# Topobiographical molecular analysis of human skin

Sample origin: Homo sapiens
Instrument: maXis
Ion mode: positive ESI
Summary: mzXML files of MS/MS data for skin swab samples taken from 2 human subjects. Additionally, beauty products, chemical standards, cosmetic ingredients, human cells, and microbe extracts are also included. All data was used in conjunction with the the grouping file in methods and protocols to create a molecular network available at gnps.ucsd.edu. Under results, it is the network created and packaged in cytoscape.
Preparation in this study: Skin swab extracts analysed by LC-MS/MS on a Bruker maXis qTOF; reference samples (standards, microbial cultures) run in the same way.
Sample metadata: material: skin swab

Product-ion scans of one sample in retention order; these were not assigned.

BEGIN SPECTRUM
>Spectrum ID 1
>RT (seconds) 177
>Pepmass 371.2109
107.0834/1467
115.0540/1194
121.0996/1365
122.1023/1229
133.1011/7988
134.1030/1877
135.0796/1877
137.0951/3105
145.0521/1229
163.1496/1331
191.1433/10000
192.1464/1638
209.1528/8462
369.2238/1809
END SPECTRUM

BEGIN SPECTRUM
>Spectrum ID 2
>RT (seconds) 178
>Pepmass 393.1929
95.0906/632
127.0796/632
149.0211/1263
165.1262/714
166.9939/632
179.0026/824
181.0449/632
191.1423/577
211.1214/632
219.1049/824
317.1443/659
335.0506/769
347.1880/851
393.1884/10000
END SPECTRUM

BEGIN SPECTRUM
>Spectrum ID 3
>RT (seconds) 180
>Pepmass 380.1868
98.9798/361
121.0642/707
149.0582/526
150.0667/1068
151.0660/587
185.1132/963
217.0403/376
233.0543/361
248.1391/10000
249.1417/2421
261.0647/376
295.2307/406
310.0920/722
378.1842/451
END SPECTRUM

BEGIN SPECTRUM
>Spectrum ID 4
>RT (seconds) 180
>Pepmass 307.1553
111.1174/6664
131.0410/7877
137.0577/7269
164.1185/6360
170.0677/6968
175.0611/6360
199.0720/6664
201.0762/6968
202.0490/7269
214.1711/6360
231.0615/7573
238.0708/7877
289.1138/6968
305.1335/10000
END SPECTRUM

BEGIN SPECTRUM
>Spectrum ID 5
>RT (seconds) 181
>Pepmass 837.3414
145.0638/1660
167.0697/3999
173.0602/2937
190.0597/2468
205.0869/5151
219.1053/2468
235.0963/2766
265.1065/10000
266.1068/2170
315.0880/2725
330.1096/1617
369.1330/1958
401.1598/9360
402.1649/2510
END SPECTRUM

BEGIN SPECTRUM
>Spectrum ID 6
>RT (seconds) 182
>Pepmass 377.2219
97.1015/624
107.0855/919
125.0974/1158
144.1244/306
153.0944/397
166.0932/284
167.0672/272
169.1175/272
171.1023/10000
172.1055/590
189.1119/7368
190.1146/806
193.0849/409
225.0405/443
END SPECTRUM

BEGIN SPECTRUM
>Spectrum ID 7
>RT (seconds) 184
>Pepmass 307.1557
121.0281/3959
179.0877/4168
181.1449/6456
233.1546/4168
235.0832/5000
249.1041/5418
251.1416/3959
271.1768/3959
282.1853/3959
289.0564/3959
289.1443/3959
289.1916/3959
292.1677/3959
305.1390/10000
END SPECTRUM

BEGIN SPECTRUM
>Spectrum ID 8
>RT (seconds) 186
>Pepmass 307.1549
123.0840/535
153.0888/535
178.0967/563
187.1339/620
191.1093/591
206.0563/620
247.0892/648
264.1965/591
268.1048/676
276.1431/563
289.1342/591
290.1899/591
305.1305/1577
307.1521/10000
END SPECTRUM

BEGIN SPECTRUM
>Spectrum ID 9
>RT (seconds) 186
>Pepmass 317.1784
105.0710/1166
107.0498/10000
121.1015/816
133.0637/1982
147.0823/1604
149.0541/991
165.0904/787
173.0938/933
176.1255/816
185.1186/758
187.1123/1866
220.1051/1078
229.1315/787
281.1519/816
END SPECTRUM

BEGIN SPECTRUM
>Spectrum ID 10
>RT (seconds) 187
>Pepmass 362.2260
105.0353/891
133.0850/992
155.1007/789
163.0745/2544
177.1155/942
214.1438/992
251.1992/2544
252.2046/738
308.2216/2900
324.2175/1450
326.2314/10000
327.1749/967
327.2361/2952
344.2420/2749
END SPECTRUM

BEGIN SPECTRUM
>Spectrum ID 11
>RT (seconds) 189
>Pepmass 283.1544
102.0675/577
126.0418/632
129.9714/577
153.0664/714
191.1616/604
193.1210/824
195.1403/742
205.1897/604
221.1254/632
231.1342/879
243.2327/769
253.0849/1428
281.1423/1154
283.1519/10000
END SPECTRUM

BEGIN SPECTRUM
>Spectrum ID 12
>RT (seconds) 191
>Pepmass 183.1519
99.0797/1256
113.9641/1740
123.0439/3140
125.0560/1160
131.9736/1208
140.9464/1256
144.0005/1305
145.1063/2078
155.0716/2029
156.1382/10000
157.1443/2222
166.0626/1160
167.1455/1256
183.1482/2416
END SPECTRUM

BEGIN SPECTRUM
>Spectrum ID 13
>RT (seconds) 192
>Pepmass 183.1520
97.9658/737
113.9626/775
123.0080/504
141.9583/911
142.0626/504
153.0548/2074
154.0601/756
156.1387/10000
157.1422/1666
160.0763/620
163.1117/737
170.0574/717
181.0502/4690
183.1485/3218
END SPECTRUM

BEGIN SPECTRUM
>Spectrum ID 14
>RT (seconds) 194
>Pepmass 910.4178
97.0646/745
129.0730/638
159.0806/692
238.1014/638
283.0977/638
362.2510/745
363.2544/692
382.2197/1569
384.2351/10000
385.1365/798
385.2399/2446
400.2012/1091
401.2040/825
790.1636/665
END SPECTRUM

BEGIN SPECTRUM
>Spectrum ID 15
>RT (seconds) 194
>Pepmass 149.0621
101.0456/475
105.0338/2671
106.0370/475
118.0459/498
128.0608/611
132.0034/453
149.0594/10000
END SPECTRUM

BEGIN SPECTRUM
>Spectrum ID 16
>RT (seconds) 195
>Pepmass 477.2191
182.0746/1159
194.0720/1523
211.0794/1556
219.0806/1953
223.0738/1225
223.1194/1159
237.0926/1523
263.1279/1259
267.1486/1126
279.1372/8408
280.1425/1854
297.1487/10000
298.1514/1390
387.1592/1159
END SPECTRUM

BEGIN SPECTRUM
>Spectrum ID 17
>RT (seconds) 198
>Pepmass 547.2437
147.0486/8524
153.0588/8152
182.1066/8524
187.0767/7407
236.1023/8524
277.1084/9634
321.1040/8152
332.1380/8152
341.1001/9634
391.1107/10000
401.1243/7779
431.1435/10000
437.2581/9634
458.4749/8152
END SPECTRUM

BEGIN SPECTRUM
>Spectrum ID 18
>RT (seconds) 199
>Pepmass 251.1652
95.0847/667
119.0459/733
123.0134/667
128.0585/667
129.0187/667
150.1385/833
153.0711/767
175.1163/767
191.0514/800
200.0587/800
217.1901/867
222.0692/700
249.1165/733
251.1628/10000
END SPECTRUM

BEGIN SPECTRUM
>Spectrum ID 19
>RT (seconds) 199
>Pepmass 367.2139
141.0524/1255
143.0928/1039
223.1163/1039
243.0931/1039
251.1253/3940
252.1249/1862
259.1343/1126
293.1403/1472
296.1297/1082
309.1263/1169
310.1649/1342
349.1767/1039
365.1368/10000
365.1906/5238
END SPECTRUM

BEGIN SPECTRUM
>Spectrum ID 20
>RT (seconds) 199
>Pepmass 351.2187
119.0828/551
133.0835/501
153.0711/576
167.0425/652
185.1185/752
250.8706/627
291.1761/526
293.1347/752
333.1852/526
334.2101/576
343.2331/576
349.1278/551
349.1648/526
351.2137/10000
END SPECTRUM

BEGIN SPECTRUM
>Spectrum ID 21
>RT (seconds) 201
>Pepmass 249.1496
95.0847/8529
96.9413/5882
105.0678/7353
147.0559/6471
160.9830/7059
162.0619/5882
183.0308/6176
191.0597/5882
203.0365/7353
204.0832/5882
209.0838/6471
214.0664/6765
237.0993/6176
247.0936/10000
END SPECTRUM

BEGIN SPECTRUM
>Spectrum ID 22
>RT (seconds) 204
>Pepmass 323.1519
109.1021/1443
129.0526/806
133.0996/872
135.0771/739
167.1094/806
171.1740/739
206.8303/806
207.0820/739
241.1297/772
253.0829/739
289.1814/806
303.0680/739
321.1335/739
323.1471/10000
END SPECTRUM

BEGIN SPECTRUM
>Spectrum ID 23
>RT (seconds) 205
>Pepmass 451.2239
125.0082/870
127.0750/901
137.0670/1087
155.0675/1118
173.0813/2142
217.1063/10000
218.1112/3572
261.1297/1925
323.1704/1428
345.1523/901
433.2058/4814
434.2064/1522
449.2175/2112
449.2519/931
END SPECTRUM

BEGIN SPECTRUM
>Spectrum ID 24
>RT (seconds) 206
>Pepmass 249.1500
117.0598/399
123.0487/416
151.0681/449
167.0631/399
177.0898/399
190.0007/1697
191.0789/399
191.1051/433
213.1307/383
228.0823/399
229.0772/383
245.1100/399
247.1270/582
249.1462/10000
END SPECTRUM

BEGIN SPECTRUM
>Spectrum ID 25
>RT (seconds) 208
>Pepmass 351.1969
105.0699/3334
154.1270/3487
156.0495/3636
165.0929/3334
181.1288/3487
271.1506/3487
273.1513/3487
295.1556/4396
311.0555/3789
311.1292/3636
313.2298/3636
315.1756/4091
341.1149/4396
349.1971/10000
END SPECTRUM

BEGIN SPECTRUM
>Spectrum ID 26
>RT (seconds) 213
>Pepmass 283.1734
95.0828/732
101.0656/594
107.0493/10000
108.0527/1683
133.0649/1287
147.0809/1802
171.0726/535
189.1264/2852
190.1295/1030
214.0809/495
223.0926/1129
243.2262/594
259.0864/495
264.1447/515
END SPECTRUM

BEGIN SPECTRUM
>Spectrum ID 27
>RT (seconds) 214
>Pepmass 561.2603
141.0855/825
217.1140/825
217.9937/825
308.0019/789
318.1539/825
337.1059/932
351.1346/860
457.1392/932
497.2336/789
503.1072/1147
518.0847/1255
540.7131/932
554.9802/896
561.2531/10000
END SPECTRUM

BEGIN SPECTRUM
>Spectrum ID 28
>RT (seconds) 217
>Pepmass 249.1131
130.9977/775
161.1066/845
173.0074/916
176.9654/810
177.0871/810
181.0538/880
183.9464/775
202.0829/775
215.0740/810
231.0614/845
233.1544/775
234.1543/739
247.1436/916
249.1106/10000
END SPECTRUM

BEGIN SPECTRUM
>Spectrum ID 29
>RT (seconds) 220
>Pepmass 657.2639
107.0506/1855
131.0842/1306
153.0580/1443
181.0498/10000
182.0551/1512
199.0573/1615
321.1467/1134
325.0984/1855
326.1900/928
331.1495/1031
343.1031/3643
595.6749/962
654.3455/962
655.4119/1031
END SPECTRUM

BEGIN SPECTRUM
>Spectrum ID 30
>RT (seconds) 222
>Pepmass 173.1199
91.0553/1309
93.0674/739
95.0854/3423
96.0858/872
109.0651/872
109.1022/2617
112.0478/739
119.0848/1477
121.0982/1174
129.0753/739
130.9660/739
137.0949/2852
155.1068/10000
160.0813/839
END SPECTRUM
